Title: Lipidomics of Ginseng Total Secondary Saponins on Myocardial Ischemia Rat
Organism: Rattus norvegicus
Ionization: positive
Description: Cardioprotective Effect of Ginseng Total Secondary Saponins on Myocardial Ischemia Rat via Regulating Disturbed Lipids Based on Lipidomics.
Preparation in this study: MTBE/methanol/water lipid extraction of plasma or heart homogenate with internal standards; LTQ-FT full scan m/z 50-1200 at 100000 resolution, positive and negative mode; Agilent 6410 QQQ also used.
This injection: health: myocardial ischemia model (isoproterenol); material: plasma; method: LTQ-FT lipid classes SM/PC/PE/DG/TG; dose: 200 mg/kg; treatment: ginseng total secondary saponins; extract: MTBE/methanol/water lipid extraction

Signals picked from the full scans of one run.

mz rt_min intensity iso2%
802.632 13.04 6.7e4 -
780.589 13.05 8.1e4 -
813.687 13.05 4.0e4 -
638.571 13.07 2.0e5 -
732.494 13.08 1.6e5 -
773.652 13.08 8.9e4 -
799.668 13.11 4.9e5 12
663.453 13.11 2.8e5 -
680.479 13.13 2.5e6 11
825.656 13.13 2.9e4 -
731.490 13.14 3.1e5 -
764.573 13.14 6.9e4 -
708.511 13.14 5.4e4 -
814.576 13.16 4.5e4 -
790.632 13.19 2.9e5 -
610.184 13.20 1.6e5 -
816.647 13.20 9.8e4 -
835.666 13.22 2.3e5 -
406.847 13.23 3.4e4 -
813.683 13.25 8.5e6 13
406.842 13.25 2.6e5 -
787.669 13.26 2.0e6 13
809.650 13.26 6.4e4 -
814.742 13.26 3.9e4 -
842.663 13.28 1.1e5 -
868.679 13.28 1.1e5 -
839.700 13.31 8.1e4 -
936.705 13.32 8.4e4 -
810.681 13.34 9.0e4 -
638.572 13.34 2.5e4 -
815.704 13.37 1.2e5 -
811.603 13.37 2.7e4 -
827.700 13.41 2.6e5 17
809.622 13.41 1.8e5 -
400.842 13.41 7.8e4 -
852.684 13.41 3.7e4 -
762.528 13.41 3.7e4 -
801.684 13.43 2.9e6 13
856.678 13.43 3.7e4 -
823.666 13.44 1.3e5 -
766.559 13.47 6.1e4 -
830.707 13.47 5.3e4 -
801.637 13.47 2.2e4 -
620.561 13.49 9.0e4 -
894.695 13.49 5.2e4 -
403.233 13.49 2.4e4 -
420.259 13.49 2.0e4 -
798.681 13.50 6.9e4 -
701.493 13.50 4.9e4 -
814.576 13.50 4.8e4 -
773.538 13.53 9.3e4 -
777.417 13.53 4.8e4 -
722.527 13.56 2.2e5 13
870.695 13.56 1.2e5 -
793.599 13.56 4.0e4 -
841.715 13.58 2.4e5 -
647.459 13.58 9.4e4 -
750.406 13.58 4.0e4 -
815.575 13.58 3.3e4 -
815.628 13.58 3.3e4 -
816.728 13.58 3.3e4 -
815.698 13.61 6.9e6 11
837.682 13.61 2.5e5 -
407.850 13.61 1.9e5 -
684.203 13.61 1.2e5 -
993.771 13.62 2.0e5 -
648.629 13.64 1.6e5 -
622.613 13.65 7.1e4 -
566.382 13.65 3.5e4 -
812.697 13.67 1.5e5 -
736.543 13.70 3.2e4 -
706.613 13.73 6.7e4 -
813.685 13.73 4.2e4 -
922.706 13.73 3.1e4 -
679.511 13.74 1.5e5 -
697.541 13.74 8.6e4 -
792.595 13.74 8.1e4 -
817.719 13.74 2.5e4 -
680.480 13.74 1.9e4 -
829.715 13.76 6.6e5 15
851.697 13.76 5.1e4 -
622.577 13.77 1.9e5 -
810.625 13.79 8.4e4 -
420.259 13.79 5.0e4 -
668.655 13.80 5.8e4 -
636.629 13.82 1.8e5 -
990.755 13.83 3.6e4 -
793.599 13.85 4.4e4 -
940.738 13.89 1.2e5 -
958.750 13.91 6.6e4 -
1016.771 13.92 5.3e4 -
762.527 13.94 3.1e4 -
966.755 13.95 5.0e5 25
843.731 13.98 7.5e4 -
676.660 13.98 3.2e4 -
650.644 14.00 6.7e5 10
812.655 14.00 2.1e5 15
672.626 14.00 8.0e4 -
632.634 14.01 4.0e4 -
813.684 14.04 2.6e4 -
680.480 14.04 2.0e4 -
992.770 14.06 7.5e5 31
916.739 14.06 9.5e4 -
997.727 14.06 3.5e4 -
810.600 14.06 3.2e4 -
1043.780 14.06 2.3e4 -
758.221 14.12 8.3e4 -
934.750 14.12 7.2e4 -
809.233 14.12 5.0e4 -
942.754 14.15 9.0e5 23
947.710 14.15 4.9e4 -
963.685 14.17 3.4e4 -
664.660 14.18 1.5e5 -
961.768 14.20 3.6e4 -
960.766 14.21 3.6e4 -
910.749 14.24 7.8e4 -
989.699 14.24 4.9e4 -
968.770 14.26 1.7e6 26
973.726 14.26 8.7e4 -
420.259 14.26 4.8e4 -
484.385 14.26 3.4e4 -
893.742 14.29 4.3e4 -
918.755 14.30 5.0e5 -
923.710 14.30 3.9e4 -
1020.804 14.33 2.4e4 -
920.761 14.35 9.7e4 -
892.739 14.35 8.0e4 -
994.786 14.36 5.5e5 26
964.901 14.36 8.3e4 -
459.322 14.39 3.8e4 -
965.699 14.44 3.6e4 -
944.770 14.45 2.0e6 21
949.802 14.45 2.2e5 32
949.725 14.45 8.6e4 -
472.385 14.45 4.6e4 -
936.765 14.45 3.9e4 -
403.233 14.48 8.9e4 -
798.589 14.48 4.4e4 -
996.803 14.50 1.6e5 23
680.515 14.50 6.1e4 -
793.600 14.50 4.2e4 -
714.618 14.54 1.2e5 -
715.622 14.54 9.1e4 -
868.739 14.56 8.0e4 -
420.259 14.56 5.5e4 -
1104.896 14.56 3.9e4 -
442.389 14.56 3.6e4 -
886.749 14.57 7.1e4 -
758.569 14.57 2.7e4 -
970.786 14.59 8.7e5 25
880.717 14.59 4.4e4 -
912.765 14.60 8.2e4 -
975.741 14.60 4.0e4 -
971.744 14.62 2.3e4 -
894.754 14.66 5.8e5 21
997.805 14.68 8.7e4 -
771.723 14.72 1.9e5 -
941.699 14.72 5.1e4 -
920.770 14.74 3.2e6 19
972.803 14.74 1.8e5 -
925.725 14.74 1.0e5 -
460.385 14.74 7.6e4 -
832.241 14.74 3.7e4 -
810.626 14.75 5.4e4 -
946.786 14.77 7.9e5 21
844.739 14.78 8.8e4 -
896.770 14.81 7.8e5 22
870.754 14.84 4.4e5 18
814.577 14.84 1.5e5 -
793.598 14.84 3.5e4 -
702.496 14.86 1.2e5 -
690.617 14.89 4.4e5 13
897.735 14.99 5.7e4 -
810.626 15.02 6.6e4 -
901.726 15.02 4.4e4 -
896.770 15.04 2.4e6 20
922.785 15.04 1.7e6 23
948.783 15.04 8.0e4 -
403.233 15.07 1.2e5 -
420.259 15.07 8.0e4 -
974.818 15.14 7.9e4 -
974.799 15.14 5.9e4 -
680.515 15.14 4.7e4 -
948.801 15.16 3.7e5 -
872.770 15.18 3.8e6 18
666.617 15.18 1.4e5 -
955.848 15.18 1.1e5 -
846.754 15.21 2.7e5 -
436.385 15.21 6.9e4 -
847.758 15.26 1.6e5 -
420.259 15.32 7.9e4 -
926.808 15.36 2.0e5 -
975.813 15.36 5.7e4 -
951.820 15.38 1.6e5 -
958.272 15.39 3.4e4 -
906.259 15.41 6.6e4 -
886.786 15.42 1.1e5 -
950.818 15.44 2.0e5 -
834.755 15.44 7.6e4 -
860.771 15.45 1.0e5 -
